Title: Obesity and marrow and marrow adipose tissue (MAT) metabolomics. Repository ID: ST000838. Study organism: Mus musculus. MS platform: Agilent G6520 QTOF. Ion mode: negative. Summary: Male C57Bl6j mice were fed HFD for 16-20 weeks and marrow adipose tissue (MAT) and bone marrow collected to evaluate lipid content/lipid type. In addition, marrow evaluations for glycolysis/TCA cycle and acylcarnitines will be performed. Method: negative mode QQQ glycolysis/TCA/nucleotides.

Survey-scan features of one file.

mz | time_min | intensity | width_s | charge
403.000 | 19.74 | 1.1e3 | 25 | -
486.257 | 19.74 | 1.1e3 | 57 | -
189.040 | 19.74 | 9.6e2 | 11 | -
331.106 | 19.74 | 8.5e2 | 10 | -
527.279 | 19.74 | 8.0e2 | 56 | -
250.980 | 19.76 | 8.6e2 | 14 | -
474.261 | 19.76 | 8.5e2 | 21 | -
268.903 | 19.77 | 1.9e3 | 30 | -
419.215 | 19.77 | 1.0e3 | 35 | -
219.848 | 19.77 | 1.0e3 | 9 | -
471.264 | 19.77 | 8.2e2 | 36 | -
345.092 | 19.79 | 2.0e3 | 26 | -
314.907 | 19.79 | 1.7e3 | 89 | -
490.285 | 19.79 | 1.4e3 | 45 | -
388.134 | 19.79 | 1.1e3 | 24 | -
332.919 | 19.79 | 9.2e2 | 25 | -
250.975 | 19.79 | 8.0e2 | 10 | -
290.909 | 19.81 | 1.4e3 | 31 | -
434.299 | 19.81 | 1.1e3 | 54 | -
136.937 | 19.81 | 9.9e2 | 25 | -
219.845 | 19.81 | 8.0e2 | 12 | -
255.824 | 19.82 | 1.4e3 | 33 | -
671.337 | 19.82 | 1.2e3 | 39 | -
499.285 | 19.82 | 1.0e3 | 13 | -
502.271 | 19.82 | 9.4e2 | 6 | -
270.899 | 19.82 | 9.2e2 | 13 | -
416.272 | 19.82 | 8.9e2 | 58 | -
274.054 | 19.84 | 1.4e3 | 26 | -
257.928 | 19.84 | 1.3e3 | 15 | -
253.018 | 19.84 | 9.1e2 | 27 | -
397.867 | 19.84 | 7.9e2 | 35 | -
327.020 | 19.86 | 1.7e3 | 28 | 1
504.296 | 19.86 | 1.5e3 | 29 | -
338.897 | 19.86 | 1.1e3 | 31 | -
259.923 | 19.86 | 1.1e3 | 20 | -
211.932 | 19.86 | 9.9e2 | 33 | -
348.880 | 19.86 | 9.2e2 | 9 | -
352.860 | 19.86 | 8.4e2 | 29 | -
358.154 | 19.86 | 7.8e2 | 11 | -
418.230 | 19.89 | 1.0e3 | 35 | -
212.930 | 19.89 | 9.7e2 | 8 | -
272.885 | 19.94 | 1.0e3 | 10 | -
477.268 | 19.96 | 8.4e2 | 6 | -
508.951 | 19.97 | 1.7e3 | 9 | -
472.931 | 19.97 | 1.2e3 | 9 | -
490.943 | 19.97 | 9.2e2 | 9 | -
595.008 | 19.99 | 1.4e3 | 10 | -
376.945 | 20.01 | 1.7e3 | 11 | -
298.007 | 20.01 | 1.6e3 | 13 | -
359.982 | 20.01 | 1.2e3 | 10 | -
596.971 | 20.01 | 9.9e2 | 9 | -
574.039 | 20.02 | 2.0e3 | 7 | -
532.897 | 20.02 | 1.7e3 | 9 | -
377.994 | 20.02 | 1.5e3 | 16 | -
359.988 | 20.02 | 1.5e3 | 11 | -
849.050 | 20.02 | 1.5e3 | 6 | -
195.050 | 20.02 | 1.4e3 | 9 | -
618.995 | 20.02 | 1.2e3 | 6 | -
455.956 | 20.02 | 8.2e2 | 8 | -
438.961 | 20.04 | 2.1e3 | 11 | 1
96.970 | 20.04 | 1.8e3 | 11 | -
588.997 | 20.04 | 1.5e3 | 7 | -
342.974 | 20.04 | 8.5e2 | 5 | -
505.037 | 20.06 | 1.0e3 | 9 | -
433.059 | 20.06 | 1.0e3 | 6 | -
361.987 | 20.06 | 9.0e2 | 10 | -
412.963 | 20.06 | 8.8e2 | 7 | -
1018.096 | 20.07 | 2.2e3 | 6 | -
544.052 | 20.07 | 1.4e3 | 7 | -
344.974 | 20.07 | 9.6e2 | 7 | -
265.024 | 20.09 | 1.0e3 | 8 | -
557.079 | 20.09 | 8.1e2 | 13 | -
325.017 | 20.11 | 2.2e3 | 8 | -
621.325 | 20.11 | 2.1e3 | 3 | -
130.993 | 20.11 | 1.9e3 | 4 | -
199.002 | 20.11 | 1.6e3 | 9 | -
345.090 | 20.11 | 1.5e3 | 5 | -
180.991 | 20.11 | 1.5e3 | 6 | -
274.054 | 20.11 | 1.4e3 | 6 | -
168.991 | 20.11 | 1.4e3 | 11 | -
580.048 | 20.11 | 1.3e3 | 10 | -
955.977 | 20.11 | 1.3e3 | 5 | -
59.015 | 20.11 | 1.1e3 | 9 | -
346.876 | 20.11 | 9.9e2 | 10 | -
388.973 | 20.11 | 9.1e2 | 5 | -
138.982 | 20.11 | 9.0e2 | 13 | -
174.956 | 20.12 | 2.2e3 | 11 | -
199.805 | 20.12 | 1.7e3 | 9 | -
198.955 | 20.12 | 1.5e3 | 19 | -
284.269 | 20.12 | 1.1e3 | 90 | -
446.238 | 20.12 | 1.0e3 | 13 | -
517.285 | 20.12 | 1.0e3 | 14 | -
499.281 | 20.12 | 1.0e3 | 21 | -
532.314 | 20.12 | 1.0e3 | 49 | -
261.058 | 20.12 | 9.2e2 | 30 | -
460.237 | 20.12 | 7.7e2 | 15 | -
364.891 | 20.14 | 2.1e3 | 8 | -
310.904 | 20.14 | 2.0e3 | 8 | -
209.936 | 20.14 | 1.6e3 | 7 | -
366.891 | 20.14 | 1.3e3 | 7 | -
